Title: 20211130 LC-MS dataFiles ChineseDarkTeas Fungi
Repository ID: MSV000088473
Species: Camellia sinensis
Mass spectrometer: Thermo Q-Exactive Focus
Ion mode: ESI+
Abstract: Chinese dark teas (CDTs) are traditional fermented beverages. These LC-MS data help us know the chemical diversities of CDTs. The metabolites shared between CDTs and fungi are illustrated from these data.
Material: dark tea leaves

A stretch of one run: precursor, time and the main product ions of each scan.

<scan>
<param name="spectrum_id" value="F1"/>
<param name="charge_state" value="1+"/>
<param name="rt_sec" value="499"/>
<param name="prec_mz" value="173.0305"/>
<mz>80.9928 97.0079 99.0036 104.0089 122.0195 126.9984 132.0039 150.0145</mz>
<intensity>6 6 29 5 76 3 22 100</intensity>
</scan>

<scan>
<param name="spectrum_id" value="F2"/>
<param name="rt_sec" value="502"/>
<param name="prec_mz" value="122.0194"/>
<mz>56.9653 60.9870 70.0128 78.9973 79.0181 88.0234 97.0079 99.0035 104.0089 122.0196</mz>
<intensity>24 3 11 8 40 13 32 13 3 100</intensity>
</scan>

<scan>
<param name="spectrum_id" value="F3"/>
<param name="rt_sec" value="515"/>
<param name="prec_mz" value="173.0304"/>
<mz>80.9928 97.0079 99.0036 104.0088 122.0195 126.9985 132.0038 150.0145</mz>
<intensity>6 6 27 6 77 4 22 100</intensity>
</scan>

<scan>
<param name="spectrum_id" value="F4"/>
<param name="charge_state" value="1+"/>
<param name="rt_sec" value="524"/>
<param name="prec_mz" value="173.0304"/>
<mz>80.9928 97.0077 99.0035 104.0088 122.0196 132.0038 150.0145 173.0309</mz>
<intensity>5 7 30 7 77 20 100 3</intensity>
</scan>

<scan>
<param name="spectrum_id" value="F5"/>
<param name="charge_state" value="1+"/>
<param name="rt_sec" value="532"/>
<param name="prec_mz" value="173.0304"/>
<mz>80.9928 97.0078 99.0036 104.0088 122.0196 126.9985 132.0038 150.0146</mz>
<intensity>7 5 29 7 75 3 22 100</intensity>
</scan>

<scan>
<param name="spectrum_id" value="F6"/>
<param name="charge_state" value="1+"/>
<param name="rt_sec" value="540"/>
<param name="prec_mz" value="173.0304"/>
<mz>80.9928 97.0080 99.0035 104.0089 122.0195 126.9983 132.0038 150.0145 173.0298</mz>
<intensity>6 7 32 6 78 3 25 100 5</intensity>
</scan>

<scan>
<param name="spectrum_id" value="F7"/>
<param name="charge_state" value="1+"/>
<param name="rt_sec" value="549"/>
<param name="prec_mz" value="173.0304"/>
<mz>80.9929 97.0078 99.0035 104.0090 122.0196 126.9985 132.0039 150.0146 173.0305</mz>
<intensity>6 7 31 7 79 4 22 100 4</intensity>
</scan>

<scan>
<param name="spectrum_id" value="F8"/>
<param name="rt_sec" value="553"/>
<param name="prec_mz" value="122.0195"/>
<mz>56.9653 70.0128 78.9972 79.0181 80.9932 88.0234 97.0079 99.0036 104.0089 122.0195</mz>
<intensity>24 12 7 40 3 17 27 15 3 100</intensity>
</scan>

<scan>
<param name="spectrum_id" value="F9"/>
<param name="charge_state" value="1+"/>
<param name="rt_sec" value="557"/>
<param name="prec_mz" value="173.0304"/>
<mz>80.9928 97.0079 99.0035 104.0090 122.0195 126.9985 132.0038 149.9802 150.0145</mz>
<intensity>6 6 27 6 67 3 21 3 100</intensity>
</scan>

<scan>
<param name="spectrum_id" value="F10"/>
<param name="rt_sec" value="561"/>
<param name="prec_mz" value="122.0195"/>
<mz>56.9653 60.9869 70.0129 78.9973 79.0181 88.0234 97.0079 99.0036 104.0088 122.0196</mz>
<intensity>24 3 10 9 41 12 30 15 4 100</intensity>
</scan>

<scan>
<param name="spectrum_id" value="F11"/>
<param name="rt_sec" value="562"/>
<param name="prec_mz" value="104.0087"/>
<mz>60.0812 60.9581 72.0092 78.9971 81.0145 90.0199 97.0079 99.0035 99.1193</mz>
<intensity>4 100 6 4 53 12 36 15 3</intensity>
</scan>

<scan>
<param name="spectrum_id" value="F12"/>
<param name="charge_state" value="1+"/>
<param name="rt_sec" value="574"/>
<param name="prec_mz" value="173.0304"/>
<mz>80.9930 97.0078 99.0035 104.0090 122.0196 132.0039 150.0146 173.0304</mz>
<intensity>5 6 29 7 72 20 100 4</intensity>
</scan>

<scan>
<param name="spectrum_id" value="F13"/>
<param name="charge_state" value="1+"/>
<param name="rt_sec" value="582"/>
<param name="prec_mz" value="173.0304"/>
<mz>80.9927 97.0078 99.0036 104.0090 122.0195 126.9984 132.0038 150.0145</mz>
<intensity>6 6 26 7 73 4 24 100</intensity>
</scan>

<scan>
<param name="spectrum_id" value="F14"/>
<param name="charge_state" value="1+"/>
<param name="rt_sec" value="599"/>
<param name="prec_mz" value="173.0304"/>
<mz>80.9929 97.0079 99.0035 104.0087 122.0196 132.0038 150.0146</mz>
<intensity>5 9 32 7 74 24 100</intensity>
</scan>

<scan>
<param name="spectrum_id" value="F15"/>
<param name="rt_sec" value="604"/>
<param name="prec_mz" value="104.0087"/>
<mz>58.0656 60.9581 72.0093 72.0282 78.9974 81.0146 89.0373 90.0198 97.0079 99.0032</mz>
<intensity>4 100 18 3 4 59 3 20 39 11</intensity>
</scan>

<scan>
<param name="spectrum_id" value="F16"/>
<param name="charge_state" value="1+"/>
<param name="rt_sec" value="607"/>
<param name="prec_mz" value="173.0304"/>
<mz>80.9930 97.0079 99.0035 104.0088 122.0195 126.9984 132.0038 150.0145 173.0302</mz>
<intensity>4 5 25 7 79 4 24 100 4</intensity>
</scan>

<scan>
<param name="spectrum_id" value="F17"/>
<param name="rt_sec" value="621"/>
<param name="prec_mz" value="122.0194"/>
<mz>56.9653 60.9868 70.0128 78.9973 79.0181 80.9929 88.0234 97.0078 99.0034 122.0195</mz>
<intensity>31 8 13 10 44 4 13 22 10 100</intensity>
</scan>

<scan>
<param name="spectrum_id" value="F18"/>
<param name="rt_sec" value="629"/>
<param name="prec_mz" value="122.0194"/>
<mz>56.9653 70.0128 78.9973 79.0181 80.9929 88.0234 97.0079 99.0035 104.0089 122.0195</mz>
<intensity>30 12 9 46 3 16 33 15 4 100</intensity>
</scan>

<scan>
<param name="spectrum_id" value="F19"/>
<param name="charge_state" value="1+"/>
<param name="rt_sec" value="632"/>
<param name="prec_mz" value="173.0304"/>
<mz>80.9927 97.0078 99.0035 104.0089 122.0195 126.9985 132.0038 150.0145</mz>
<intensity>6 6 29 7 78 3 24 100</intensity>
</scan>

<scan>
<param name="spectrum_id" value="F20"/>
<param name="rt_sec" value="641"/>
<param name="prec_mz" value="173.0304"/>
<mz>80.9932 99.0037 104.0092 122.0195 132.0040 150.0145</mz>
<intensity>11 18 11 65 26 100</intensity>
</scan>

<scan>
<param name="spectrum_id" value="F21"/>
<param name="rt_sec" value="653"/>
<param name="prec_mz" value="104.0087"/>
<mz>58.0656 60.0812 60.9581 61.0402 72.0093 78.9971 81.0146 90.0197 97.0078 99.0034</mz>
<intensity>6 4 100 4 15 6 44 22 41 21</intensity>
</scan>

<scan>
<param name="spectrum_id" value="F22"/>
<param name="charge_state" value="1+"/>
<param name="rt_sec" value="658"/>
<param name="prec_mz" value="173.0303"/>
<mz>80.9928 97.0079 99.0035 100.1122 104.0087 122.0195 126.9985 132.0038 150.0145</mz>
<intensity>6 7 28 3 6 73 3 23 100</intensity>
</scan>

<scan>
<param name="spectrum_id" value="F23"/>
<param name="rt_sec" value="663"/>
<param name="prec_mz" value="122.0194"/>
<mz>56.9653 60.9869 70.0128 78.9973 79.0181 88.0234 97.0079 99.0035 104.0088 122.0195</mz>
<intensity>24 3 14 9 41 15 31 13 4 100</intensity>
</scan>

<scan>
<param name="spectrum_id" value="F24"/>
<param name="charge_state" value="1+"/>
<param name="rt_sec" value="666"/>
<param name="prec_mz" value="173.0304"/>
<mz>80.9930 97.0080 99.0035 104.0086 122.0195 132.0038 150.0145 173.0307</mz>
<intensity>5 6 31 6 76 24 100 4</intensity>
</scan>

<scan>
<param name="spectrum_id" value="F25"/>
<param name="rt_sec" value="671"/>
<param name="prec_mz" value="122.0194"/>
<mz>56.9653 60.9868 70.0129 78.9972 79.0181 88.0234 97.0079 99.0036 104.0088 122.0195</mz>
<intensity>28 3 12 8 46 15 29 14 4 100</intensity>
</scan>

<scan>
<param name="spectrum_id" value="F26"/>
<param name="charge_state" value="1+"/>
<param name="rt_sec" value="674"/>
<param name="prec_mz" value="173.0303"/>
<mz>78.9971 80.9928 97.0079 99.0035 104.0088 122.0195 126.9985 132.0038 150.0145 173.0302</mz>
<intensity>4 6 7 26 6 72 3 20 100 4</intensity>
</scan>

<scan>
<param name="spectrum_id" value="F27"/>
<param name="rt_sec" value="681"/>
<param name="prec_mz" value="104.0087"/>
<mz>58.0656 60.0811 60.9581 72.0091 78.9683 78.9973 81.0145 90.0199 97.0078 99.0034</mz>
<intensity>5 4 100 5 4 7 46 15 41 17</intensity>
</scan>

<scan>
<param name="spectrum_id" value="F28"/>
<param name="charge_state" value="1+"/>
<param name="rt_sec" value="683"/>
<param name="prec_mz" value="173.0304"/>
<mz>78.9972 80.9927 97.0081 99.0035 104.0088 122.0196 126.9984 132.0039 150.0146 173.0307</mz>
<intensity>3 6 6 27 6 76 3 21 100 4</intensity>
</scan>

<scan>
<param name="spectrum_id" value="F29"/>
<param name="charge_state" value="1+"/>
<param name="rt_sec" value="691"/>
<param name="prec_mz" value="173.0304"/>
<mz>80.9927 97.0079 99.0035 104.0086 122.0195 132.0038 150.0145</mz>
<intensity>6 6 28 6 72 21 100</intensity>
</scan>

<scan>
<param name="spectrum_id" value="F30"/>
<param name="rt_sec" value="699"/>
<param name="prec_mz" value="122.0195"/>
<mz>56.9652 70.0127 78.9972 79.0181 80.9930 88.0234 97.0079 99.0035 104.0089 122.0195</mz>
<intensity>30 12 7 46 3 16 29 13 4 100</intensity>
</scan>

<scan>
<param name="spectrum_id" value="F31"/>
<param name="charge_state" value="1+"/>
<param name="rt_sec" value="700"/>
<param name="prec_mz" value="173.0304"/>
<mz>80.9930 98.9179 99.0034 104.0089 108.9877 122.0194 132.0038 136.9225 150.0146 170.9193</mz>
<intensity>6 3 17 19 3 66 32 4 100 4</intensity>
</scan>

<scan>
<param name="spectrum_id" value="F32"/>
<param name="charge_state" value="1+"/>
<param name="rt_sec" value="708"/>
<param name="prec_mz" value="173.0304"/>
<mz>80.9928 99.0034 104.0089 122.0195 132.0036 150.0145</mz>
<intensity>4 17 16 63 34 100</intensity>
</scan>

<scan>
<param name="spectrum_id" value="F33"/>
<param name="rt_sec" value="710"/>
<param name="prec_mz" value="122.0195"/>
<mz>56.9652 60.9870 70.0127 78.9974 79.0181 88.0233 97.0079 99.0035 104.0090 122.0195</mz>
<intensity>31 4 13 9 56 20 30 17 4 100</intensity>
</scan>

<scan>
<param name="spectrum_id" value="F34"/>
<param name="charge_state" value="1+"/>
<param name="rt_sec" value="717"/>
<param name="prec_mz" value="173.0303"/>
<mz>60.9869 65.0556 80.9930 99.0035 104.0088 122.0196 132.0041 150.0144</mz>
<intensity>4 4 16 26 17 79 34 100</intensity>
</scan>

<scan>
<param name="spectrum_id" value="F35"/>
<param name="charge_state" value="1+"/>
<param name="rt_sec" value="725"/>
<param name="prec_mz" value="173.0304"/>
<mz>80.9928 99.0034 104.0089 108.9880 122.0194 132.0037 150.0144</mz>
<intensity>12 23 16 4 74 26 100</intensity>
</scan>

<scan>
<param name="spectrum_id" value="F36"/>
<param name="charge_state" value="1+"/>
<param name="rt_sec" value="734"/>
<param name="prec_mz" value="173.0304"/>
<mz>80.9930 99.0038 104.0089 108.9881 122.0195 132.0036 150.0145</mz>
<intensity>18 22 18 4 68 27 100</intensity>
</scan>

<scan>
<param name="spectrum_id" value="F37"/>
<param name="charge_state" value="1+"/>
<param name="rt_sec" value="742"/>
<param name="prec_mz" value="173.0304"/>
<mz>80.9930 99.0035 104.0087 122.0194 132.0040 150.0144</mz>
<intensity>13 20 15 60 26 100</intensity>
</scan>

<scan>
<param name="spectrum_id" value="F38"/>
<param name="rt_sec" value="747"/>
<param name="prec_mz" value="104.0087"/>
<mz>58.0656 60.0812 60.9581 60.9870 72.0093 78.9974 81.0145 90.0198 97.0078 99.0034</mz>
<intensity>5 4 100 4 10 4 41 13 33 11</intensity>
</scan>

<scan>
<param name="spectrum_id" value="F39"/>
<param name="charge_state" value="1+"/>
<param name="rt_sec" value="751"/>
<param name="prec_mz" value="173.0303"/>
<mz>80.9930 99.0034 104.0090 122.0195 132.0039 150.0144</mz>
<intensity>14 25 15 75 28 100</intensity>
</scan>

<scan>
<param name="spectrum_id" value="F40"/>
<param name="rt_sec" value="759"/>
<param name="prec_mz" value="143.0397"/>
<mz>56.9653 70.0127 78.9973 79.0181 85.0762 88.0234 97.0079 100.1121 114.1154 120.0239</mz>
<intensity>29 33 7 100 5 36 15 4 15 32</intensity>
</scan>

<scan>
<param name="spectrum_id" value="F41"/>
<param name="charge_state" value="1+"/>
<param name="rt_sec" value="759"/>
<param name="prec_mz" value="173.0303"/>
<mz>80.9928 99.0033 104.0088 122.0195 132.0038 150.0144</mz>
<intensity>5 18 16 74 22 100</intensity>
</scan>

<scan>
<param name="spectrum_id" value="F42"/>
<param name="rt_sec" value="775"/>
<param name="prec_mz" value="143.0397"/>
<mz>56.9652 61.0075 70.0128 78.9974 79.0181 85.0762 88.0233 97.0078 114.1154 120.0239</mz>
<intensity>30 5 32 5 100 4 33 14 11 27</intensity>
</scan>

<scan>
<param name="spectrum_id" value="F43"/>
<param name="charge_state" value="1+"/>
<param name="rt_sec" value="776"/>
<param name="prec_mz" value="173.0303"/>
<mz>80.9928 97.0080 99.0034 104.0086 122.0195 126.9983 132.0038 150.0145 173.0302</mz>
<intensity>5 6 26 7 77 4 24 100 3</intensity>
</scan>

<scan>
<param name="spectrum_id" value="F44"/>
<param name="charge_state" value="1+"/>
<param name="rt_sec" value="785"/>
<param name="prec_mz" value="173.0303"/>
<mz>80.9930 97.0078 99.0035 104.0088 122.0195 126.9983 132.0038 150.0145 173.0304</mz>
<intensity>6 5 27 8 74 3 23 100 5</intensity>
</scan>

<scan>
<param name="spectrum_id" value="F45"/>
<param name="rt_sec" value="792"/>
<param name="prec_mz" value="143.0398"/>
<mz>56.9653 61.0074 70.0128 78.9972 79.0181 85.0761 88.0234 97.0079 114.1154 120.0238</mz>
<intensity>31 4 36 4 100 4 34 11 12 27</intensity>
</scan>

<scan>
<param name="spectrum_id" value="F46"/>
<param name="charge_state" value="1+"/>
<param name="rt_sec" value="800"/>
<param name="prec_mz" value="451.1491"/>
<mz>56.9653 98.9756 116.9862 134.9962 158.9973 243.0899 285.1014 405.1452 423.1532 451.1506</mz>
<intensity>29 100 32 11 11 9 30 50 97 39</intensity>
</scan>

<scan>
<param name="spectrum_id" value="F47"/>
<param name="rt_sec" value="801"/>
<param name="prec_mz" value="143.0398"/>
<mz>56.9653 61.0075 70.0128 78.9973 79.0181 88.0234 97.0078 100.1122 114.1155 120.0238</mz>
<intensity>35 7 33 6 100 31 7 4 13 28</intensity>
</scan>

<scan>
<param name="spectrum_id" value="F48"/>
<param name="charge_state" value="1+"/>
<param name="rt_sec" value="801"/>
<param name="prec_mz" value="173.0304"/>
<mz>80.9929 97.0076 99.0035 104.0090 122.0195 132.0038 150.0145 173.0306</mz>
<intensity>6 6 29 6 78 24 100 5</intensity>
</scan>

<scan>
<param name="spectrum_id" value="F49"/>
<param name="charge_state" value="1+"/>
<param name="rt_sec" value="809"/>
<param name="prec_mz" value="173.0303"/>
<mz>80.9929 99.0036 104.0089 122.0195 132.0038 150.0144</mz>
<intensity>12 22 14 78 30 100</intensity>
</scan>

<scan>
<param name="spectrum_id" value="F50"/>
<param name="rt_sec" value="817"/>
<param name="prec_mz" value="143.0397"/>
<mz>56.9652 61.0075 70.0128 78.9972 79.0180 88.0233 97.0078 100.1122 114.1153 120.0238</mz>
<intensity>28 5 31 5 100 34 10 3 10 22</intensity>
</scan>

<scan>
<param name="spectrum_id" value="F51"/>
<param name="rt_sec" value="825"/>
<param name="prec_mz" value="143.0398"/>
<mz>56.9653 61.0075 70.0128 78.9972 79.0181 88.0234 97.0079 100.1122 114.1154 120.0239</mz>
<intensity>26 4 31 3 100 32 9 4 10 21</intensity>
</scan>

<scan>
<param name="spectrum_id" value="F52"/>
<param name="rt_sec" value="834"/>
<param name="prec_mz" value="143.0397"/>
<mz>56.9653 61.0075 70.0128 78.9971 79.0181 88.0234 97.0079 114.1155 120.0239</mz>
<intensity>33 6 33 3 100 34 9 10 20</intensity>
</scan>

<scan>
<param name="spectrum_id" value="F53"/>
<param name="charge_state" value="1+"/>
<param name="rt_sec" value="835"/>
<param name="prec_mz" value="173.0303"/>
<mz>80.9929 97.0078 99.0035 104.0088 122.0195 126.9984 132.0038 150.0144 173.0303</mz>
<intensity>6 8 30 8 80 4 24 100 5</intensity>
</scan>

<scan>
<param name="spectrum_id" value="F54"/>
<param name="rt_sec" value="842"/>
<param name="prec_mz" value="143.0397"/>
<mz>56.9653 61.0075 70.0128 78.9970 79.0181 88.0233 97.0078 114.1154 120.0238</mz>
<intensity>28 6 36 3 100 33 10 11 19</intensity>
</scan>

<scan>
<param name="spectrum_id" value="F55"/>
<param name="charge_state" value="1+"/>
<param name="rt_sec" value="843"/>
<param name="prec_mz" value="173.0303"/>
<mz>80.9929 97.0079 99.0034 104.0088 122.0195 126.9983 132.0038 150.0144 173.0305</mz>
<intensity>6 8 31 8 80 3 26 100 5</intensity>
</scan>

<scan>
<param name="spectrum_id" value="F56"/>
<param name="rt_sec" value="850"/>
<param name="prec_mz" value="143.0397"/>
<mz>56.9653 61.0076 70.0128 78.9972 79.0181 88.0234 97.0078 114.1154 120.0238</mz>
<intensity>32 6 34 4 100 32 8 9 19</intensity>
</scan>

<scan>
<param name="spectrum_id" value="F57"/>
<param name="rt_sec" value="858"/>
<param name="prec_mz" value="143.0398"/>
<mz>56.9653 61.0076 70.0128 78.9972 79.0181 88.0234 97.0078 114.1154 120.0239</mz>
<intensity>29 5 34 3 100 31 7 7 17</intensity>
</scan>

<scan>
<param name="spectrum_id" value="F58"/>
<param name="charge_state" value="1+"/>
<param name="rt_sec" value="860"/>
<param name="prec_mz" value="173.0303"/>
<mz>80.9929 97.0079 99.0035 104.0086 122.0195 126.9984 132.0038 150.0145 173.0305</mz>
<intensity>6 6 33 7 77 3 23 100 5</intensity>
</scan>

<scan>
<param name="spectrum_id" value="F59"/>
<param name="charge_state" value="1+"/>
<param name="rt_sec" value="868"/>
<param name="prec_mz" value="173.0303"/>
<mz>80.9927 97.0078 99.0034 104.0088 122.0194 126.9981 132.0037 150.0144 173.0302</mz>
<intensity>6 6 33 7 81 3 22 100 5</intensity>
</scan>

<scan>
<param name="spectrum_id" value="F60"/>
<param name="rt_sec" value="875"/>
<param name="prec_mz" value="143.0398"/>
<mz>56.9653 61.0075 70.0128 78.9972 79.0181 88.0234 97.0079 114.1155 120.0239</mz>
<intensity>30 7 35 4 100 36 9 9 20</intensity>
</scan>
